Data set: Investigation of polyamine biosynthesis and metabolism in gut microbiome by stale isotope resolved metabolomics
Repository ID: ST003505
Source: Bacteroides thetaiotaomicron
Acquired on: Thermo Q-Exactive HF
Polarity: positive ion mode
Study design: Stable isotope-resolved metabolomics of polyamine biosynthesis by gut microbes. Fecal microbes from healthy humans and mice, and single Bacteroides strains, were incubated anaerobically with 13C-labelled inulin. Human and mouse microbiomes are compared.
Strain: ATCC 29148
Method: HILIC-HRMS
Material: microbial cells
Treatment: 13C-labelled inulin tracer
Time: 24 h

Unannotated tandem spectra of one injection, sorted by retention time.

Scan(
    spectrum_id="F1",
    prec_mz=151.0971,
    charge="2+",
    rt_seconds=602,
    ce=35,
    peak_mz=np.array([70.0658,130.0864,122.5866,84.0813,147.1128,129.1023,127.0868,244.1654,123.0888,71.0692,227.1387,226.1545,131.0897,148.1161,101.1077,104.0708,209.1287,85.0846,86.0604,65.3276,67.9630,239.4639,67.9678,208.8925,181.1333,205.5260,116.0708,65.3497]),
    ab=np.array([100,46,43,41,33,14,7,6,4,4,3,3,3,3,3,2,2,1,1,1,1,1,1,1,1,1,1,1])
)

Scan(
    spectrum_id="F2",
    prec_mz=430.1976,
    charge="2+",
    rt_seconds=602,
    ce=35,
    peak_mz=np.array([70.0658,187.1077,127.0867,84.0813,86.0605,129.1024,155.0815,430.2032,673.2900,212.0947,112.0871,244.1297,175.1185,171.0765,102.0552,72.0815,86.0970,187.0712,244.1655,116.0709,141.0661,115.0870,130.0501,65.1343,226.1180,101.0713,84.0450,143.0814]),
    ab=np.array([100,43,17,15,15,15,12,11,11,11,9,9,9,8,8,7,7,7,6,6,6,6,5,5,5,5,5,5])
)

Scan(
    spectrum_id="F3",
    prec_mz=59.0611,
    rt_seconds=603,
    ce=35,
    peak_mz=np.array([59.0611,59.0356,58.0659]),
    ab=np.array([100,1,1])
)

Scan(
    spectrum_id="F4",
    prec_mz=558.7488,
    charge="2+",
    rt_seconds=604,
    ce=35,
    peak_mz=np.array([86.0606,136.0618,171.0765,486.7226,143.0816,487.2234,300.1191,673.3276,859.3919,602.2866,129.1021,201.0868,348.0705,389.1666,802.3694,187.0715,674.3282,155.0816,860.3925,84.0814,197.1032,127.0869,102.0554,84.0450,159.0765,428.0374,240.0978,487.7246]),
    ab=np.array([100,80,68,67,42,33,32,32,30,28,21,18,16,16,16,16,15,14,13,13,13,12,11,11,11,11,10,10])
)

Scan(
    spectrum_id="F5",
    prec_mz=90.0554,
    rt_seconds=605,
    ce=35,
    peak_mz=np.array([72.0814,72.0451,90.0555,77.0256,76.9070]),
    ab=np.array([100,91,59,27,20])
)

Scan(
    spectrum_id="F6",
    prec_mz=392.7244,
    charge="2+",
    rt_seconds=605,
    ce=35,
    peak_mz=np.array([392.7246,70.0658,86.0970,149.0234,175.1190,102.0552,383.7194,328.2035,84.0448,329.1926,150.0268,129.1025,218.1501,328.7058,112.0873,127.0867,84.0814,312.1667,468.2686,115.0867,143.1181,255.1456,86.0608,329.1577,158.0927,308.1599,205.5310,319.6907]),
    ab=np.array([100,54,39,32,25,23,23,22,21,21,17,17,17,12,12,12,11,11,10,9,9,8,8,8,8,8,7,7])
)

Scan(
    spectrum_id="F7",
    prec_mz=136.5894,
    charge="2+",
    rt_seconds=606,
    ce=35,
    peak_mz=np.array([70.0658,175.1190,116.0709,60.0564,158.0925,130.0976,71.0691,144.0655,112.0872,176.1227,98.0604,157.1084,115.0870,72.0815]),
    ab=np.array([100,33,16,12,9,7,4,3,3,2,1,1,1,1])
)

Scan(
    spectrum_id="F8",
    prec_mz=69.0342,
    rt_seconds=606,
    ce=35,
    peak_mz=np.array([69.0342,53.0030,62.5294,66.8599,59.1717,52.1267,58.0024,65.8862,60.2577,55.0469,57.8960,50.3293]),
    ab=np.array([100,21,7,7,6,6,6,6,6,6,5,5])
)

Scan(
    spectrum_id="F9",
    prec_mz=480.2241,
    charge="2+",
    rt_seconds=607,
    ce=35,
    peak_mz=np.array([70.0659,129.1024,86.0606,101.0714,189.0873,129.0659,84.0813,299.1712,171.0763,588.2958,186.1236,574.2835,223.0637,102.0555,143.0815,127.0866,299.0625,173.0556,155.0817,187.0714,72.0814,226.1187,145.0608,84.0451,148.0601,141.0659,86.0970,159.0766]),
    ab=np.array([100,98,63,50,43,43,37,36,36,28,26,26,24,22,19,19,19,18,18,16,16,15,15,14,14,14,12,12])
)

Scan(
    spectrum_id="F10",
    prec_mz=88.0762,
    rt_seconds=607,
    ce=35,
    peak_mz=np.array([88.0763,70.0376,70.0659,72.0449,50.0437]),
    ab=np.array([100,3,2,1,1])
)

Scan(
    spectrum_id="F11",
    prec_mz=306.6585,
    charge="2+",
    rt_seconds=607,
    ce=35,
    peak_mz=np.array([70.0658,86.0606,143.0816,442.2421,84.0814,129.1024,159.0767,384.1982,84.0450,197.1035,147.1128,171.0766,130.0864,175.1192,177.0872,134.0448,141.0660,74.0607,130.0500,148.0604,102.0554,110.0717,132.0117,127.0867,130.1059,155.0817,262.1225,288.1191]),
    ab=np.array([100,89,75,53,51,48,46,40,31,29,28,27,26,25,25,24,24,23,23,22,21,19,18,17,17,17,16,14])
)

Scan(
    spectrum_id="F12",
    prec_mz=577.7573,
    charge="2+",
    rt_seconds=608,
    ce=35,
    peak_mz=np.array([229.1184,513.7281,86.0606,127.0867,171.0762,798.3368,628.2681,129.1024,101.0713,448.2001,155.0816,514.2288,143.0815,217.0817,132.0655,399.1874,300.1186,756.3256,286.1390,244.0927,1026.4502,189.0870,448.7012,84.0812,226.1190,129.0661,84.0449,207.0350]),
    ab=np.array([100,55,50,50,43,41,36,33,31,30,30,28,23,23,22,18,15,15,15,15,14,13,13,12,11,11,10,9])
)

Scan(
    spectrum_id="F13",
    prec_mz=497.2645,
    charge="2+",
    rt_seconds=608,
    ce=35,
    peak_mz=np.array([497.2650,70.0659,169.1084,112.0873,329.1933,255.1455,127.0869,155.0817,129.1024,197.1035,488.7529,175.1189,86.0607,84.0813,140.0819,157.1085,120.0811,84.0449,439.2418,665.3370,489.2540,395.2028,173.0925,229.1186,86.0969,158.0925,272.1723,115.0867]),
    ab=np.array([100,60,14,13,13,12,11,10,10,9,9,9,8,8,8,7,7,6,6,6,6,6,5,5,5,4,4,4])
)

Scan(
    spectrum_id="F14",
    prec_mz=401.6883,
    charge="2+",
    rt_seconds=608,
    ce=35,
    peak_mz=np.array([70.0658,187.1077,129.1024,84.0814,155.0815,127.0869,175.1191,616.2664,304.8759,184.0733,158.0923,74.0608,153.1023,86.0607,84.0450,115.0868,71.0691,147.1125,86.0969,458.1949,199.1187,163.1073,207.4374,151.7636,188.1112,272.1353,207.4264,272.1716]),
    ab=np.array([100,36,31,19,15,15,14,12,7,6,6,6,6,6,6,6,6,5,5,5,5,5,5,5,5,5,5,4])
)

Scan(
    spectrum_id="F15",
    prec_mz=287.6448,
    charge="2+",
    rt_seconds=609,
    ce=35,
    peak_mz=np.array([70.0658,244.1655,243.1340,129.1024,127.0867,84.0813,147.1129,155.0813,128.0708,175.1188,130.0865,226.1552,116.0709,98.0968,84.0449,72.0815,141.1021,86.0606,82.0657,102.0554,115.0869,183.1246,114.1029,270.1566,112.0873,145.0972,71.0691,58.2678]),
    ab=np.array([100,58,54,40,40,31,26,24,19,19,17,15,14,10,9,8,8,8,7,7,7,7,6,6,6,6,6,5])
)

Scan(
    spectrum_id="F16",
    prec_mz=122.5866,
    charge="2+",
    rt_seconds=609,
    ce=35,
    peak_mz=np.array([70.0658,84.0814,105.0703,130.0864,153.1023,85.0849,71.0693,128.5404,62.6516,67.7354,62.6535,191.4490,79.9968,76.6394,76.9573,83.6238,87.1731,65.0899,185.1142,76.6607,162.3601,76.6970,60.2874,60.2733,134.1744,147.1133,53.5830,65.1016]),
    ab=np.array([100,76,29,25,5,4,3,3,3,3,3,2,2,2,2,2,2,2,2,2,2,2,2,2,2,2,2,2])
)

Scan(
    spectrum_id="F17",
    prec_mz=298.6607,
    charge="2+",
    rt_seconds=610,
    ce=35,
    peak_mz=np.array([70.0658,136.0619,212.0049,368.2042,84.0814,219.1348,127.0869,60.0452,209.1652,204.8813,304.8624,190.6242,304.8813,340.2091,112.0873,207.0434,194.9783,311.1834,204.8720,233.1326,129.1024,110.0716,70.7036,60.3535,73.7139,155.0820,156.0768,283.1866]),
    ab=np.array([100,63,44,25,24,23,22,19,16,13,13,13,12,11,11,11,10,9,9,9,8,8,8,7,7,7,7,7])
)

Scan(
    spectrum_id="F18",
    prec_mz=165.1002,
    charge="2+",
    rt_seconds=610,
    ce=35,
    peak_mz=np.array([175.1190,70.0658,136.5896,272.1719,116.0709,158.0926,60.0564,137.0914,176.1226,127.0867,130.0977,140.0821,71.0693,255.1447,120.0808,157.1083,112.0874,144.0654,195.1130,65.2315,273.1738,73.0253,95.0607,115.0870,60.4364,178.2749,218.8167,60.4329]),
    ab=np.array([100,69,47,17,10,9,9,7,6,6,5,4,3,2,2,2,2,2,2,2,2,2,2,2,1,1,1,1])
)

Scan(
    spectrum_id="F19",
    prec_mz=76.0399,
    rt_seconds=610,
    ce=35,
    peak_mz=np.array([76.0400,70.8477,70.8975,73.7845,65.4451,65.4032,65.3970,70.9822,68.0906,65.4207,73.8841,70.8376,73.8317,55.8155,60.5348,73.8546,73.8816,65.3544,65.5245,56.4875]),
    ab=np.array([100,9,8,7,7,7,7,7,6,6,6,6,6,6,6,6,6,5,5,5])
)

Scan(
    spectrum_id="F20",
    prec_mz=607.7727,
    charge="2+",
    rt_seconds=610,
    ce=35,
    peak_mz=np.array([189.0871,138.0551,204.0868,186.0763,86.0606,168.0656,144.0657,126.0552,1026.4629,97.0289,998.4635,155.0816,304.8687,127.0869,203.5744,129.1026,190.0908,171.0766,84.0815,1027.4589,714.3171,939.4242,882.4005,84.0448,187.0710,854.4108,529.2380,657.2928]),
    ab=np.array([100,75,44,34,32,25,22,14,14,11,11,10,9,9,8,7,7,7,7,7,6,6,5,5,5,5,5,5])
)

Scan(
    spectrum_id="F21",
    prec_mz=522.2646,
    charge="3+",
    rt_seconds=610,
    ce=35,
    peak_mz=np.array([147.0766,143.1181,625.8134,695.8602,697.8436,129.1025,696.3647,698.3466,145.0493,626.3159,540.7635,171.0765,127.0391,624.8071,163.0600,710.3583,709.8595,155.0812,246.1562,611.8184,127.0867,541.2624,329.1924,625.3067,242.1127,1063.5077,611.3107,698.8456]),
    ab=np.array([100,76,73,67,63,62,62,62,54,53,46,44,44,44,42,38,37,29,29,27,25,25,24,22,22,21,21,20])
)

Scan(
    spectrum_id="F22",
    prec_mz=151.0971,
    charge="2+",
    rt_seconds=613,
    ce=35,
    peak_mz=np.array([70.0658,130.0864,84.0814,122.5867,147.1128,129.1023,127.0870,123.0882,244.1652,71.0692,204.7399,227.1390,131.0897,148.1160,101.1076,226.1545,104.0532,84.0451,133.0317,209.1288,80.2116,81.0115,83.8771,181.1320,170.1458,89.0604,68.0498,220.3825]),
    ab=np.array([100,48,46,43,30,12,7,7,6,6,4,3,3,3,2,2,2,2,2,2,2,2,2,2,2,2,2,2])
)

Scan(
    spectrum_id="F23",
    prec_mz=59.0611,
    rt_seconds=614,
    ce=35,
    peak_mz=np.array([59.0611,58.0659]),
    ab=np.array([100,1])
)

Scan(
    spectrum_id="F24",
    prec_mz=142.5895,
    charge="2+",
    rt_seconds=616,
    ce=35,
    peak_mz=np.array([110.0716,84.0814,83.0428,203.4664,111.0745,155.0923,203.4554,67.0550,130.0864,85.0654,138.0668,125.0709,100.6369,95.0498,67.6119,156.0769,70.4417,114.8874,55.9724,123.7259,260.6143,232.0727,65.0262,268.7854,50.2837,119.0849,253.2871,58.1887]),
    ab=np.array([100,34,14,11,9,8,8,8,7,5,4,4,4,4,4,4,4,4,4,4,4,3,3,3,3,3,3,3])
)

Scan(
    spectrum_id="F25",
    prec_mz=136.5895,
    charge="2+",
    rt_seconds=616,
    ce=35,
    peak_mz=np.array([70.0658,175.1190,116.0709,60.0564,158.0925,130.0975,71.0692,112.0872,144.0658,98.0606,176.1227,205.0803,72.0815,115.0868,157.1085]),
    ab=np.array([100,31,17,13,8,6,4,3,3,2,2,2,1,1,1])
)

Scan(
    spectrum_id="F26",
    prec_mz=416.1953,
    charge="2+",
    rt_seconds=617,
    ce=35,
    peak_mz=np.array([129.1024,244.1656,70.0659,84.0814,186.1240,173.0557,102.0554,318.1301,129.0661,86.0606,187.0717,147.1130,171.0764,226.1553,245.1689,127.0504,84.0450,101.0713,72.0815,304.8688,574.2833,299.1720,145.0609,294.6530,204.2046,258.1085,588.2983,503.2463]),
    ab=np.array([100,60,58,36,34,34,34,31,26,26,20,19,19,16,16,15,14,13,13,12,12,12,11,11,11,11,11,10])
)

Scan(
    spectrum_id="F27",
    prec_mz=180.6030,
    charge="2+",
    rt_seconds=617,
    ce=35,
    peak_mz=np.array([164.0935,70.0659,89.0603,107.0708,163.1333,162.0762,117.0849,149.0237,84.0815,101.0966,58.2386,303.1769,129.1025,60.4576,54.1520,266.5995,56.1438,123.4336,60.4704,175.1197,53.3518,58.2450,101.2621,90.4644,62.4969,67.9327,235.4617,60.3558]),
    ab=np.array([100,93,86,66,50,46,42,40,35,35,32,30,29,28,26,25,25,24,24,24,24,24,23,22,22,21,21,21])
)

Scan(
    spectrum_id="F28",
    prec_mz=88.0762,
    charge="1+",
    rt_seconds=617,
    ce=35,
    peak_mz=np.array([88.0762,70.0658,70.0375,72.0451,62.8863]),
    ab=np.array([100,4,1,1,1])
)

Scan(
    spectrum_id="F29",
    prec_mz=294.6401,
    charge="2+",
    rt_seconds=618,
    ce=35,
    peak_mz=np.array([86.0606,175.1190,70.0658,84.0815,230.6115,129.1021,347.1672,101.0714,276.1444,304.8727,84.0451,143.1179,460.2139,86.0970,231.1128,129.0661,205.4323,143.0817,147.1129,145.0607,258.1333,290.1463,127.0870,303.2155,130.0863,211.0707,72.0815,205.4422]),
    ab=np.array([100,72,64,61,60,49,37,33,29,27,27,23,23,22,22,18,16,16,16,16,16,16,16,14,13,13,12,12])
)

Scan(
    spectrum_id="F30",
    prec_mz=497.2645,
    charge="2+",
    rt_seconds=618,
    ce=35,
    peak_mz=np.array([497.2649,70.0658,329.1932,175.1188,155.0815,169.1087,112.0873,129.1024,255.1452,127.0867,488.7537,304.8800,197.1036,202.5093,86.0606,115.0869,171.0765,489.2538,140.0820,84.0813,187.0715,229.1181,154.0978,202.4976,157.1083,665.3336,212.1394,158.0925]),
    ab=np.array([100,58,14,12,11,11,9,9,8,8,8,7,7,7,7,7,6,6,6,6,5,5,5,5,5,5,5,5])
)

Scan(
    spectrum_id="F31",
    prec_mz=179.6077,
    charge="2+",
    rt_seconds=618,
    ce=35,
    peak_mz=np.array([70.0658,162.0761,129.1024,89.0602,84.0813,151.0974,163.1329,304.8798,162.0837,204.8771,304.8623,144.0658,107.0706,70.5458,76.6600,204.1338,163.9122,267.4775,204.8685,247.6535,332.4593,76.7552,62.5794,116.6345,65.1062,91.5694,50.5692,76.4798]),
    ab=np.array([100,69,62,60,48,46,41,38,29,28,27,26,24,23,20,20,18,18,18,17,17,17,17,16,16,16,15,15])
)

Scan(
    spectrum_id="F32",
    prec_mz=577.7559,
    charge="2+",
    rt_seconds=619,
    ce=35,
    peak_mz=np.array([229.1183,217.0818,513.7277,86.0606,514.2288,798.3361,171.0764,244.0925,189.0869,628.2682,448.1990,227.0664,127.0866,101.0713,316.1497,155.0814,129.0660,399.1864,448.6994,262.1035,133.0609,129.1024,445.1928,132.0655,84.0813,201.1232,187.1077,143.0813]),
    ab=np.array([100,64,53,38,37,32,32,30,26,24,20,20,19,19,17,14,14,14,13,13,13,12,12,12,11,9,9,9])
)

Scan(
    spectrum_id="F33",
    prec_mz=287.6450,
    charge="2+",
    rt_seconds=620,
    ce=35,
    peak_mz=np.array([70.0658,127.0867,129.1024,84.0814,128.0707,243.1346,304.8842,304.8614,244.1653,175.1190,155.0814,147.1127,145.0973,174.0872,116.0706,271.1031,86.0607,141.1021,100.0761,129.0658,228.0979,130.0865,112.0871,163.1081,72.0815,102.0554,70.0293,82.0658]),
    ab=np.array([100,48,37,32,30,28,24,23,22,21,17,17,16,13,13,13,12,12,12,11,11,11,11,11,11,11,10,10])
)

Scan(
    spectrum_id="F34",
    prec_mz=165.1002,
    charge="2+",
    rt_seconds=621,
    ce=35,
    peak_mz=np.array([175.1190,70.0658,136.5896,272.1718,158.0925,116.0708,176.1227,60.0564,127.0867,137.0917,120.0811,130.0977,112.0873,255.1455,140.0820,273.1753,71.0692,115.0869,157.1086,95.0607,144.0658,120.0559,62.7134,195.1129,185.1035,65.1515,65.2366,77.4615]),
    ab=np.array([100,73,51,20,10,10,9,9,7,7,6,5,4,4,4,3,3,2,2,2,2,2,2,1,1,1,1,1])
)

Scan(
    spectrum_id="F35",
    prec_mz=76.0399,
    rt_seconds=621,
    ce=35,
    peak_mz=np.array([76.0399,70.7229,60.4898,62.1609,57.3539,65.3117,67.9718,65.2852,62.8244,73.7328,58.7124,64.9048,53.1030,53.7376,65.3223]),
    ab=np.array([100,36,30,23,23,22,21,21,21,20,20,19,19,18,18])
)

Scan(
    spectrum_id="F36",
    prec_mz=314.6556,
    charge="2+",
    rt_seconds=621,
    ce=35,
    peak_mz=np.array([70.0658,127.0867,129.1024,212.0952,84.0814,474.2280,473.2463,155.0813,86.0607,171.0766,175.1193,240.1340,110.0717,86.0970,130.0863,456.2197,84.0449,112.0872,143.0814,158.0924,139.0869,242.1145,222.1239,212.0042,156.0770,262.6507,152.0569,71.0692]),
    ab=np.array([100,72,70,59,35,32,28,21,20,12,12,10,10,9,8,8,7,7,6,6,6,6,5,5,5,5,5,5])
)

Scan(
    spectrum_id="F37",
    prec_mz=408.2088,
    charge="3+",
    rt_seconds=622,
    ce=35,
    peak_mz=np.array([408.2089,175.1192,246.1562,372.1880,127.0868,129.1025,187.1079,390.1983,155.0817,288.1671,628.2686,300.1666,232.1413,188.0918,307.1406,324.1667,86.0606,316.1566,354.1777,700.3760,206.6453,112.0877,158.0921,629.2698,141.1022,844.4250,211.1189,471.7446]),
    ab=np.array([100,36,27,25,18,17,14,12,12,11,11,11,7,6,6,6,5,5,5,5,5,5,5,5,5,5,5,4])
)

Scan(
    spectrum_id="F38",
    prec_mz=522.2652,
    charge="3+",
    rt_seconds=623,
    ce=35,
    peak_mz=np.array([143.1180,145.0496,147.0766,697.8409,625.8140,127.0393,695.8633,696.3651,163.0602,698.3441,171.0765,626.3149,304.8669,540.7640,698.8463,611.8165,709.8586,129.1024,541.2653,626.8182,624.8060,143.0815,696.8643,738.3683,522.2579,451.2040,202.6976,710.8615]),
    ab=np.array([100,90,87,75,74,73,63,58,58,56,51,47,36,36,36,35,35,31,28,27,26,25,25,25,24,24,23,21])
)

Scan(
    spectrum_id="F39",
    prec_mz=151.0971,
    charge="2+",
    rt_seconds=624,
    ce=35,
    peak_mz=np.array([70.0658,84.0814,122.5867,130.0865,147.1129,127.0870,129.1025,205.7841,67.8447,222.1134,89.0601,80.1525,67.8618,60.4341,163.7095,65.2277,60.3664,91.8145,62.7091,197.1638,100.0544,62.7073,81.0354,58.2032,83.7711,75.0097,65.2469,96.1527]),
    ab=np.array([100,48,39,36,31,10,9,9,7,7,7,7,6,6,6,6,6,6,6,6,6,6,5,5,5,5,5,5])
)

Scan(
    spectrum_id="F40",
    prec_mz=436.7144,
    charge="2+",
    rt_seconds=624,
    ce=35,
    peak_mz=np.array([70.0658,129.1024,84.0814,436.7137,501.2051,149.0235,244.1656,204.7055,86.0606,155.0816,127.0867,175.1193,100.0762,304.8752,629.2662,189.0875,372.2252,226.1557,102.0555,329.1572,84.0450,187.1077,159.0767,404.1888,70.5887,112.0874,83.7567,148.0605]),
    ab=np.array([100,44,39,34,21,20,17,17,17,17,15,15,13,13,11,10,10,10,10,9,9,9,9,9,9,9,9,8])
)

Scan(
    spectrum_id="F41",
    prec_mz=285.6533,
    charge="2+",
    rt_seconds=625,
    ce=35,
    peak_mz=np.array([110.0716,146.0271,70.0658,73.0291,239.0240,240.0155,192.0325,127.0866,147.0305,111.0748,193.0363,267.1644,84.0812,148.0227,196.9737,175.1188,416.2245,227.1023,194.0280,100.0218,155.0814,129.1025,139.0867,132.0655,156.0767,252.0976,157.0803,74.0323]),
    ab=np.array([100,94,89,63,62,60,48,48,47,40,35,30,29,26,23,22,22,21,20,20,20,17,16,16,15,14,14,13])
)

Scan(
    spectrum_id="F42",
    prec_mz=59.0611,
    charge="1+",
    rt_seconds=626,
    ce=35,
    peak_mz=np.array([59.0611,59.0870,58.0660]),
    ab=np.array([100,1,1])
)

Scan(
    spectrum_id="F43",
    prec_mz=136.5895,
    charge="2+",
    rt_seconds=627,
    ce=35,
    peak_mz=np.array([70.0658,175.1189,116.0708,60.0563,130.0974,203.2630,158.0928,91.0548,71.0692,119.0493,112.0873,144.0655,78.9678,157.1084,98.0606,76.9584,70.7780,263.2886,163.9022,67.9264,80.1904,83.8462,116.0503,83.3552,60.4961,92.0581,127.5168,58.2724]),
    ab=np.array([100,32,17,9,7,5,5,4,4,4,3,3,3,2,2,2,2,2,2,2,2,1,1,1,1,1,1,1])
)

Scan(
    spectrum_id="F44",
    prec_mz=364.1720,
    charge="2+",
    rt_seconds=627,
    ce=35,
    peak_mz=np.array([70.0658,84.0813,129.1026,499.2266,127.0868,329.1568,229.1182,70.0295,86.0606,171.0770,500.2248,147.1128,175.1190,84.0451,206.6977,115.0867,132.0659,301.1287,384.2000,86.0971,60.3007,72.0814,439.0360,298.6429,80.2744,202.7002,70.7226,559.3515]),
    ab=np.array([100,32,28,25,12,12,11,10,9,7,7,7,7,7,7,7,7,7,7,7,6,6,6,6,6,6,6,6])
)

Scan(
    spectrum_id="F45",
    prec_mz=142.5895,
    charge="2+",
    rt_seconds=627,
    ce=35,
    peak_mz=np.array([110.0716,84.0813,203.1150,83.0427,111.0747,156.0765,130.0864,80.2548,65.2542,153.2548,62.7128,97.0767,67.0549,125.0712,93.0453,95.0492,155.0924,103.2670,59.0606,211.7028,85.0845,56.0595,65.1745,107.4628,66.2376,60.5195,65.5787]),
    ab=np.array([100,32,18,13,8,7,7,6,6,5,5,5,5,5,5,5,5,5,4,4,4,4,4,4,4,4,4])
)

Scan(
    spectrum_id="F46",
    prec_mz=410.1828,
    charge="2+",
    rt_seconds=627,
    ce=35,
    peak_mz=np.array([70.0658,129.1024,84.0813,147.0765,101.0714,159.0765,86.0971,90.0556,329.1561,86.0606,155.0815,175.1193,141.0657,127.0868,74.0607,84.0451,129.0659,316.6575,444.1811,501.2052,130.0869,232.1407,102.0553,506.9873,226.1554,143.0819,62.1536,502.2060]),
    ab=np.array([100,74,54,54,49,45,45,41,40,40,32,30,24,24,21,21,18,18,18,17,16,15,15,15,14,14,13,13])
)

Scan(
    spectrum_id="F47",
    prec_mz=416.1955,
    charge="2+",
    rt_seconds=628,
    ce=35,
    peak_mz=np.array([129.1024,70.0658,244.1658,286.1510,84.0813,102.0553,147.1127,416.1953,234.0771,84.0450,86.0606,72.0815,129.0659,112.0873,173.0558,148.0604,175.1193,318.1292,145.0610,127.0866,171.0765,155.0817,187.0707,186.1237,209.0919,287.1533,226.1549,301.1873]),
    ab=np.array([100,95,69,58,56,34,33,28,27,24,23,22,20,20,20,20,18,18,17,16,16,16,16,16,16,15,15,15])
)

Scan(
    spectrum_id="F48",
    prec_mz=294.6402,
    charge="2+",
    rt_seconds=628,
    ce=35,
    peak_mz=np.array([86.0606,230.6110,175.1190,347.1673,101.0713,70.0658,84.0814,290.1454,129.0659,460.2137,68.0502,231.1127,158.0925,129.1023,132.0657,171.0765,116.0710,276.1444,143.0815,330.1410,112.0873,204.9666,273.1187,65.3609,304.8816,147.1130,87.0640,230.1382]),
    ab=np.array([100,99,56,54,51,32,23,22,20,19,17,17,17,15,14,11,10,10,9,9,9,8,8,7,7,7,7,6])
)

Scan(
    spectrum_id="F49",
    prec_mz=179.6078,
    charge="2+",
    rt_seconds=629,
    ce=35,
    peak_mz=np.array([162.0762,70.0658,129.1022,204.1346,151.0973,84.0813,144.0657,117.0549,89.0602,304.8788,99.0445,107.0706,134.0812,202.5075,127.0867,187.1077,151.5990,116.0709,202.5191,98.0604,127.0389,97.0290,145.0494,65.3603,68.0314,101.2459,73.8750,226.1547]),
    ab=np.array([100,97,83,58,56,54,50,42,33,33,32,29,28,27,22,22,22,20,20,19,17,17,13,10,10,10,10,10])
)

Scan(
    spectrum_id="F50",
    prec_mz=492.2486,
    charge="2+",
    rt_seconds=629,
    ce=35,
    peak_mz=np.array([84.0813,492.2487,129.1023,70.0658,329.1927,855.3941,669.3303,483.7361,255.1450,203.7675,272.1718,258.1446,175.1190,101.1078,856.3954,127.0867,155.0815,169.0969,186.1240,115.0868,484.2403,86.0605,371.2034,168.1133,395.2045,112.0871,304.8808,85.0846]),
    ab=np.array([100,81,49,37,20,16,13,10,9,8,8,7,7,7,7,7,7,6,6,6,6,6,6,6,6,5,5,5])
)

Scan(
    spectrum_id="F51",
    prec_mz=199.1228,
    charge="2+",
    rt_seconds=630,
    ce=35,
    peak_mz=np.array([105.0703,199.1231,70.0658,74.0971,129.1022,203.1984,304.8699,110.0716,153.1022,82.0656,84.0813,182.0927,100.0761,106.0737,84.0449,80.2544,128.0705,136.9723,156.0771,67.8396,80.2838,250.1673,60.4645,87.0912,304.1878,81.1429,65.3739,321.4540]),
    ab=np.array([100,65,23,21,21,18,18,17,17,11,11,11,8,6,6,6,6,5,5,5,5,5,5,5,5,5,5,4])
)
